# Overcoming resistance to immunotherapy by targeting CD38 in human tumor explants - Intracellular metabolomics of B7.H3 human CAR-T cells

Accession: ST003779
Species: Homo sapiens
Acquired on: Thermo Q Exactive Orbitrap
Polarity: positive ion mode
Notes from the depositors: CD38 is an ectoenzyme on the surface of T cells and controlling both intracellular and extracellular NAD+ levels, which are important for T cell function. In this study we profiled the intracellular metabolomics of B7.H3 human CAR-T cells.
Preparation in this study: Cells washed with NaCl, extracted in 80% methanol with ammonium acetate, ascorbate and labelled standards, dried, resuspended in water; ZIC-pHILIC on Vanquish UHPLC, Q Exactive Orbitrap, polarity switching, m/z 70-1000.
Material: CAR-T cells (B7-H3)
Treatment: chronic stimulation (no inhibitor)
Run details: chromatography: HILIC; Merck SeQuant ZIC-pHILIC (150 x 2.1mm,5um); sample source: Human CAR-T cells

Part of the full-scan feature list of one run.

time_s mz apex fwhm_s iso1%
588 421.112 3.6e5 9 -
588 195.003 3.1e5 9 -
589 399.130 8.0e5 7 -
589 148.109 4.1e5 14 -
589 130.045 3.9e5 7 -
589 178.123 2.7e5 105 -
590 375.091 5.4e5 10 -
591 171.077 2.2e6 14 8
591 156.042 1.0e6 13 -
591 153.071 7.5e5 12 -
591 366.025 7.0e5 10 -
591 815.514 6.6e5 5 -
591 89.055 6.5e5 13 -
591 131.034 5.6e5 12 -
591 279.159 3.2e5 457 -
591 244.129 3.0e5 31 -
591 202.978 2.9e5 14 -
591 351.044 2.5e5 13 -
592 340.028 2.2e6 21 -
592 222.030 1.4e6 12 -
592 395.162 1.2e6 13 20
592 329.062 1.1e6 22 17
592 149.058 9.8e5 12 -
592 214.100 3.4e5 49 -
592 353.109 3.4e5 9 -
592 317.083 2.6e5 9 -
592 412.114 2.5e5 8 -
592 318.177 2.5e5 15 -
593 192.025 1.4e6 12 -
593 148.066 8.3e5 15 -
593 427.107 7.6e5 10 -
593 284.033 6.7e5 15 -
593 142.098 6.5e5 25 -
593 107.066 6.4e5 14 -
593 177.091 4.4e5 12 -
593 389.121 3.3e5 6 -
594 184.006 1.3e6 8 -
594 257.077 1.3e6 27 -
594 263.050 1.1e6 15 -
594 747.470 5.1e5 9 -
594 166.027 4.3e5 10 -
594 144.139 3.1e5 80 -
594 85.029 2.6e5 13 -
594 154.045 2.5e5 57 -
596 167.082 9.9e5 42 -
596 184.087 9.1e5 10 -
596 184.045 6.0e5 6 -
596 113.071 3.7e5 25 -
596 226.038 3.2e5 14 -
597 232.093 6.4e5 21 -
597 337.136 5.8e5 8 -
597 184.138 4.6e5 12 -
597 585.198 3.7e5 10 -
598 560.080 1.1e6 14 28
598 482.199 6.5e5 12 23
598 306.130 3.3e5 24 -
598 214.083 3.2e5 21 -
598 184.096 2.8e5 15 -
598 297.070 2.8e5 10 -
598 97.992 2.3e5 91 -
599 256.093 2.2e6 27 10
599 124.087 1.9e6 160 10
599 130.098 9.9e5 25 -
599 307.064 3.6e5 10 -
600 504.181 7.9e5 13 -
600 164.056 7.1e5 22 -
600 358.123 6.2e5 14 -
600 339.130 5.8e5 16 -
600 336.140 3.9e5 13 -
600 229.082 3.1e5 22 -
600 183.020 3.0e5 8 -
601 212.065 2.1e6 14 -
601 228.038 9.9e5 14 -
601 178.009 5.6e5 7 -
601 220.082 5.0e5 20 -
601 747.723 3.2e5 8 -
601 121.045 2.5e5 8 -
603 88.039 1.4e6 8 -
603 116.034 6.7e5 9 -
604 190.083 1.2e6 15 -
604 92.047 6.1e5 9 -
604 747.636 5.8e5 8 -
604 238.092 2.4e5 17 -
605 275.088 1.7e6 16 9
605 195.003 9.1e5 10 -
605 74.024 3.2e5 23 -
605 272.980 2.5e5 7 -
605 419.083 2.4e5 6 -
605 298.977 2.4e5 9 -
605 153.114 2.3e5 51 -
606 98.984 1.6e6 13 -
606 450.020 1.0e6 12 14
606 357.141 9.3e5 16 -
606 152.048 7.5e5 505 -
606 169.097 6.0e5 20 -
606 216.985 5.9e5 10 -
606 182.093 2.5e5 24 -
606 261.121 2.5e5 21 -
607 262.104 1.2e6 16 13
607 140.011 6.6e5 9 -
607 277.151 4.7e5 12 -
607 355.146 4.4e5 12 -
607 277.103 4.4e5 19 -
607 153.066 4.3e5 34 -
607 261.072 3.8e5 9 -
607 146.093 3.8e5 46 -
607 140.082 3.1e5 27 -
607 747.555 2.9e5 14 -
607 250.999 2.4e5 9 -
608 199.072 5.6e5 25 -
608 343.075 3.8e5 12 -
608 301.053 3.6e5 13 -
608 229.130 3.2e5 56 -
610 112.051 4.2e5 21 -
610 450.119 2.6e5 15 -
610 506.015 2.5e5 8 -
610 815.512 2.5e5 14 -
611 250.092 9.3e5 19 -
611 310.114 5.4e5 13 -
611 378.071 3.4e5 15 -
612 511.098 4.5e5 12 -
612 166.130 3.6e5 10 -
612 176.082 3.2e5 16 -
612 245.077 3.1e5 41 -
613 236.124 6.2e5 15 -
613 183.125 3.8e5 82 -
613 166.056 2.6e5 7 -
613 116.082 2.6e5 35 -
614 269.049 6.9e5 19 -
614 250.051 5.3e5 44 -
614 166.083 4.4e5 23 -
614 166.095 3.3e5 13 -
614 170.093 3.0e5 27 -
614 164.085 2.9e5 28 -
614 186.124 2.7e5 20 -
614 212.085 2.5e5 16 -
614 226.009 2.5e5 14 -
615 210.035 1.4e6 15 -
615 302.099 1.3e6 21 13
615 383.085 9.1e5 9 -
615 361.103 7.7e5 10 -
615 339.121 7.6e5 10 -
615 192.068 6.2e5 16 -
615 72.044 3.4e5 15 -
615 370.004 2.6e5 16 -
616 188.053 2.1e6 12 8
616 276.119 1.0e6 14 13
616 212.044 7.3e5 9 -
616 377.159 4.4e5 8 -
618 608.090 2.2e6 13 19
618 167.068 1.1e6 22 -
618 114.066 8.9e5 12 -
618 244.049 8.5e5 15 -
618 292.027 7.3e5 17 -
618 348.022 4.1e5 21 -
618 190.098 4.0e5 35 -
618 773.153 3.7e5 8 -
618 314.009 3.2e5 19 -
618 103.039 2.7e5 25 -
619 630.071 6.6e5 12 30
619 205.082 6.0e5 15 -
619 198.040 3.1e5 13 -
619 615.155 2.7e5 12 -
620 160.108 1.8e6 41 -
620 204.087 7.4e5 15 -
620 245.113 6.6e5 13 -
620 166.014 6.3e5 20 -
620 190.119 5.9e5 17 -
620 132.077 4.1e5 16 -
620 324.059 3.6e5 15 -
620 652.053 2.7e5 12 -
620 424.044 2.7e5 17 -
620 219.098 2.6e5 16 -
621 166.066 1.6e6 9 -
621 166.081 8.1e5 19 -
622 320.109 8.2e5 16 -
622 138.055 5.6e5 14 -
622 320.061 3.4e5 21 -
623 156.987 3.2e5 27 -
623 166.047 2.8e5 24 -
623 290.269 2.7e5 422 -
623 198.113 2.4e5 449 -
625 146.981 5.7e5 242 -
625 212.056 4.5e5 14 -
625 166.129 4.1e5 10 -
625 259.056 3.2e5 12 -
626 244.093 1.7e6 17 -
626 386.120 7.5e5 13 -
626 236.998 3.9e5 25 -
627 304.086 3.9e5 13 -
629 351.044 1.1e6 9 11
629 255.009 1.0e6 23 -
629 258.061 8.7e5 13 14
629 174.998 5.6e5 26 -
629 257.077 5.5e5 13 -
629 295.114 4.9e5 43 -
629 109.101 4.6e5 517 -
629 289.067 3.6e5 12 -
629 226.083 3.6e5 34 -
629 241.155 3.5e5 477 -
